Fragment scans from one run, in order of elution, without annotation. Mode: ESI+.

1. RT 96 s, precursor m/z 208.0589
- tall, 50-100%: 162.055
- medium, 10-50%: 144.042, 116.048
- short, 0-10%: 163.058, 148.038, 134.059, 107.051, 92.050

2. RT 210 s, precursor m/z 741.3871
- tall, 50-100%: 741.387
- short, 0-10%: 186.092, 120.080

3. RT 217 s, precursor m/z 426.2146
- tall, 50-100%: 426.215, 180.101
- short, 0-10%: 423.709, 423.203, 181.101, 120.080, 86.095

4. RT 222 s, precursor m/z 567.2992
- tall, 50-100%: 567.298
- medium, 10-50%: 565.290, 564.790, 564.293
- short, 0-10%: 565.798, 542.278, 481.266, 437.238, 393.212, 349.183, 305.157, 261.134, 217.103, 180.102, 137.057, 136.077, 133.084, 120.076

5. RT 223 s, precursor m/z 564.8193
- tall, 50-100%: 393.208, 180.103, 133.085, 89.061
- medium, 10-50%: 542.273, 437.236, 429.214, 394.211, 349.190, 261.128, 217.101, 177.112, 157.127, 137.060, 120.083

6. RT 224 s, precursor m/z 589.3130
- tall, 50-100%: 589.311
- medium, 10-50%: 587.307, 586.804, 586.304
- short, 0-10%: 587.804, 564.797, 564.293, 437.233, 393.209, 349.188, 305.158, 229.152, 217.104, 215.141, 180.101, 133.087, 129.100, 89.060

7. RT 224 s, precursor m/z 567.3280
- tall, 50-100%: 564.290, 133.085, 89.059
- medium, 10-50%: 565.289, 564.791, 437.238, 331.173, 287.146, 243.122, 199.093, 183.110, 180.103, 177.110, 155.072, 137.059, 131.068, 111.046, 87.046

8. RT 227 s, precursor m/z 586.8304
- tall, 50-100%: 133.084, 89.060
- medium, 10-50%: 564.292, 558.013, 437.238, 349.187, 297.146, 243.121, 215.139, 199.096, 180.097, 177.110, 155.073, 137.059, 134.090, 120.080, 110.069

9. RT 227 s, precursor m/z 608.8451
- tall, 50-100%: 486.261, 470.263, 345.181
- medium, 10-50%: 525.290, 487.264, 481.262, 471.266, 437.239, 393.208, 349.185, 346.187, 305.158, 261.126, 195.120, 180.100, 166.085, 133.084, 89.060

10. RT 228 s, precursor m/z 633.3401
- tall, 50-100%: 633.338
- medium, 10-50%: 630.828, 630.330, 344.173, 343.165
- short, 0-10%: 631.834, 631.334, 608.318, 512.241, 481.259, 469.258, 437.243, 349.184, 345.176, 177.112, 155.069, 133.085, 89.061

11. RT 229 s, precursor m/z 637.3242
- tall, 50-100%: 344.173
- medium, 10-50%: 637.324, 634.341, 633.840, 512.241, 469.257, 345.176, 343.166
- short, 0-10%: 635.344, 634.841, 513.243, 510.217, 471.262, 470.262, 468.249, 346.179, 271.144, 180.102

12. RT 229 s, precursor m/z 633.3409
- tall, 50-100%: 633.338, 344.173
- medium, 10-50%: 630.832, 630.331, 469.260, 343.166
- short, 0-10%: 631.831, 631.334, 512.238, 481.260, 470.262, 437.236, 393.210, 345.177, 261.133, 177.110, 133.084, 89.060

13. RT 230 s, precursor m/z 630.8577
- tall, 50-100%: 437.236, 393.213, 133.084
- medium, 10-50%: 525.287, 481.256, 438.236, 375.209, 349.182, 305.152, 261.130, 243.121, 217.104, 199.092, 195.125, 180.101, 177.107, 136.075, 89.060

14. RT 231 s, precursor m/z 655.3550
- tall, 50-100%: 655.352
- medium, 10-50%: 652.845, 652.343
- short, 0-10%: 653.841, 653.347, 630.324, 525.292, 481.265, 437.237, 393.210, 349.185, 331.173, 305.157, 261.124, 180.100, 177.111, 133.085, 89.061

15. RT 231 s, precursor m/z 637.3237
- tall, 50-100%: 344.173
- medium, 10-50%: 637.325, 634.341, 633.841, 512.243, 469.257, 345.174, 343.166, 133.086
- short, 0-10%: 635.342, 634.847, 513.240, 470.260, 346.180, 177.109, 155.070, 126.094, 89.058

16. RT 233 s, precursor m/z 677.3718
- tall, 50-100%: 677.364
- medium, 10-50%: 675.359, 674.857, 674.356
- short, 0-10%: 675.863, 525.291, 481.263, 437.236, 419.223, 393.206, 349.184, 305.153, 261.130, 243.123, 180.100, 177.112, 133.084, 89.059

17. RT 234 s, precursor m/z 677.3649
- tall, 50-100%: 677.365
- medium, 10-50%: 674.859, 674.355
- short, 0-10%: 675.862, 675.358, 525.286, 482.269, 481.264, 438.235, 437.234, 393.209, 349.182, 305.155, 217.105, 180.099, 177.111, 133.085, 89.059

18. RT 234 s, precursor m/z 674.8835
- tall, 50-100%: 481.263, 437.232, 133.085
- medium, 10-50%: 653.347, 569.314, 525.290, 482.267, 393.213, 349.186, 305.156, 261.132, 177.111, 175.096, 155.070, 144.078, 137.061, 89.059, 87.045

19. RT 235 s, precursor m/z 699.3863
- tall, 50-100%: 699.377
- medium, 10-50%: 697.374, 696.870, 696.367
- short, 0-10%: 697.870, 674.356, 525.283, 481.260, 437.237, 393.208, 349.184, 331.174, 305.155, 261.135, 180.103, 177.111, 133.085, 89.059

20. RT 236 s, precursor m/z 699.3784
- tall, 50-100%: 699.377
- medium, 10-50%: 696.872, 696.367
- short, 0-10%: 697.870, 697.370, 674.354, 569.317, 525.287, 481.264, 437.237, 393.211, 349.183, 305.159, 261.131, 177.110, 133.085, 120.081, 89.059

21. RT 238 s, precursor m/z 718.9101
- tall, 50-100%: 133.084
- medium, 10-50%: 716.326, 696.877, 613.339, 525.286, 481.265, 437.236, 394.214, 393.217, 349.179, 331.168, 305.157, 261.129, 180.102, 177.111, 137.063, 89.061, 87.045

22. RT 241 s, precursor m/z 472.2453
- tall, 50-100%: 180.101
- medium, 10-50%: 347.161, 303.171
- short, 0-10%: 470.267, 348.158, 346.176, 345.180, 345.143, 304.171, 277.115, 181.104, 179.096, 168.065, 138.090, 126.092, 124.075, 120.079

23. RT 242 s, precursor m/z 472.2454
- tall, 50-100%: 180.101
- medium, 10-50%: 347.161, 345.144, 303.170
- short, 0-10%: 470.307, 470.258, 469.308, 423.309, 348.159, 345.180, 304.175, 199.176, 181.102, 178.087, 168.098

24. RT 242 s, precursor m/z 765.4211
- tall, 50-100%: 765.414
- medium, 10-50%: 762.911, 762.408, 133.087
- short, 0-10%: 763.906, 763.413, 763.329, 569.322, 525.293, 481.264, 437.235, 419.227, 394.214, 331.180, 199.095, 180.101, 177.114, 89.060

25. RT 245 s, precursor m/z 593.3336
- tall, 50-100%: 593.334, 344.172, 343.165
- medium, 10-50%: 470.263, 469.255, 468.249, 345.177
- short, 0-10%: 591.651, 591.320, 471.266, 467.240, 466.233, 346.182, 325.152, 285.156, 271.143, 180.100

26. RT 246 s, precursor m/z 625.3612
- tall, 50-100%: 622.029
- medium, 10-50%: 623.032, 540.007
- short, 0-10%: 594.338, 593.334, 558.016, 541.007, 477.989, 475.993, 469.253, 468.250, 455.988, 415.973, 413.977, 393.972, 351.957, 344.172, 331.953

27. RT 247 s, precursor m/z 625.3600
- tall, 50-100%: 622.029
- medium, 10-50%: 623.031, 540.006
- short, 0-10%: 594.336, 593.332, 558.017, 541.009, 477.988, 475.994, 469.254, 468.250, 455.988, 415.971, 413.977, 393.972, 351.959, 344.173, 331.955

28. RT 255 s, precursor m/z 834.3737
- tall, 50-100%: 180.101
- medium, 10-50%: 530.197, 181.105
- short, 0-10%: 532.198, 531.199, 405.113, 306.188, 305.185, 138.091, 126.091

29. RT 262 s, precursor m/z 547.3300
- tall, 50-100%: 547.329, 422.245, 298.167, 297.159
- medium, 10-50%: 545.307, 423.251, 420.232, 299.171, 272.151
- short, 0-10%: 424.249, 421.243, 397.235, 300.175, 273.152, 271.143, 180.100, 168.098, 126.091

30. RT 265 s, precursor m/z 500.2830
- tall, 50-100%: 500.283, 380.331
- medium, 10-50%: 381.336
- short, 0-10%: 382.337, 180.096, 130.062

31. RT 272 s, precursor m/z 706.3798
- tall, 50-100%: 706.382
- medium, 10-50%: 644.010, 582.303, 581.299, 379.163, 289.116
- short, 0-10%: 585.312, 521.287, 396.200, 305.188, 180.099

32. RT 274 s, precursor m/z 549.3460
- tall, 50-100%: 549.344, 300.182, 299.175
- medium, 10-50%: 426.273, 425.266, 424.260, 301.188
- short, 0-10%: 427.275, 302.193, 285.158, 257.163, 227.154, 180.102, 166.085, 126.091

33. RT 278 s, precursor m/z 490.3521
- tall, 50-100%: 490.354, 430.331
- medium, 10-50%: 472.343, 431.335, 413.322, 412.322, 383.294, 273.220, 255.208, 161.131
- short, 0-10%: 473.346, 384.293, 274.224, 215.179, 178.120, 165.092, 161.094, 121.065

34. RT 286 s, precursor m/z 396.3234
- tall, 50-100%: 396.327
- short, 0-10%: 342.239, 98.093

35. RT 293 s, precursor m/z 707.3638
- tall, 50-100%: 707.363
- medium, 10-50%: 596.351, 595.348, 583.282, 582.280, 564.271, 470.267, 457.197
- short, 0-10%: 705.351, 584.285, 580.262, 565.270, 471.269, 458.206, 439.190, 345.180, 290.103, 180.100

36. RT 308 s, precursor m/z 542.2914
- tall, 50-100%: 162.111
- medium, 10-50%: 483.216, 163.115
- short, 0-10%: 484.217, 422.244, 381.185, 340.170, 339.175, 324.164, 255.150, 180.100, 103.040

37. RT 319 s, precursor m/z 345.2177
- tall, 50-100%: 285.196
- medium, 10-50%: 345.218, 286.198, 284.202, 219.075, 216.065, 206.069, 184.076, 147.054, 146.059
- short, 0-10%: 299.205, 282.183, 205.060, 201.100, 187.081, 186.075, 162.057, 161.071

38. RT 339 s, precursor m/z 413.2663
- tall, 50-100%: 413.267
- short, 0-10%: 357.278, 249.185, 215.177, 161.132, 149.130, 147.113, 121.101

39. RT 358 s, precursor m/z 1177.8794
- tall, 50-100%: 357.279
- medium, 10-50%: 785.592, 375.290, 358.282
- short, 0-10%: 787.600, 786.596, 768.585, 767.582, 393.300, 376.293, 359.285, 340.272, 339.268

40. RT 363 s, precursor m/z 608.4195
- tall, 50-100%: 357.280
- medium, 10-50%: 467.266, 450.265, 449.257, 431.244, 358.283
- short, 0-10%: 468.271, 447.249, 402.263, 221.155, 133.101

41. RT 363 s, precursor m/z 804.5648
- tall, 50-100%: 415.282
- medium, 10-50%: 433.293, 416.284, 413.266
- short, 0-10%: 609.421, 608.921, 608.421, 449.255, 434.296, 417.288, 414.273, 412.269, 358.288, 357.277

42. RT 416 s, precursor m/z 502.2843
- tall, 50-100%: 451.273, 433.265
- medium, 10-50%: 452.275, 434.268, 415.251
- short, 0-10%: 499.375, 435.267, 416.254, 397.240

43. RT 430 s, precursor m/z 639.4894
- tall, 50-100%: 357.231, 339.221
- medium, 10-50%: 639.487, 375.243, 358.233, 340.223, 321.208
- short, 0-10%: 377.262, 376.245, 359.235, 322.212

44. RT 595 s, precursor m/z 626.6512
- tall, 50-100%: 624.034, 623.032
- medium, 10-50%: 559.019, 541.008, 190.900
- short, 0-10%: 625.033, 622.027, 542.015, 540.001, 478.989, 476.998, 416.971, 413.976, 395.969, 394.969, 393.973, 351.958, 331.956

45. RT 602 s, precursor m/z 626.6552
- tall, 50-100%: 624.032, 623.031
- medium, 10-50%: 541.006
- short, 0-10%: 625.041, 622.029, 560.020, 559.019, 542.010, 540.005, 478.996, 477.987, 475.993, 456.985, 416.972, 415.979, 394.974, 393.969, 190.899

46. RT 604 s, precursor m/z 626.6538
- tall, 50-100%: 624.032, 623.030
- medium, 10-50%: 541.012, 190.901
- short, 0-10%: 625.036, 622.035, 560.031, 559.021, 542.017, 540.004, 478.990, 477.993, 476.992, 456.987, 394.976, 393.966, 353.963, 311.952

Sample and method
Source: Homo sapiens
Mass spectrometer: impact
Study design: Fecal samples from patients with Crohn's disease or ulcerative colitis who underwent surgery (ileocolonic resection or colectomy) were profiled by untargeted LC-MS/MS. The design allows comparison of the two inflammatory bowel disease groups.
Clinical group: ulcerative colitis
Treatment: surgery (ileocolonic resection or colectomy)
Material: feces
Dataset: SEED Grants - IBD Fecal
Tags: GNPS, IBD, Fecal, Metabolomics
Repository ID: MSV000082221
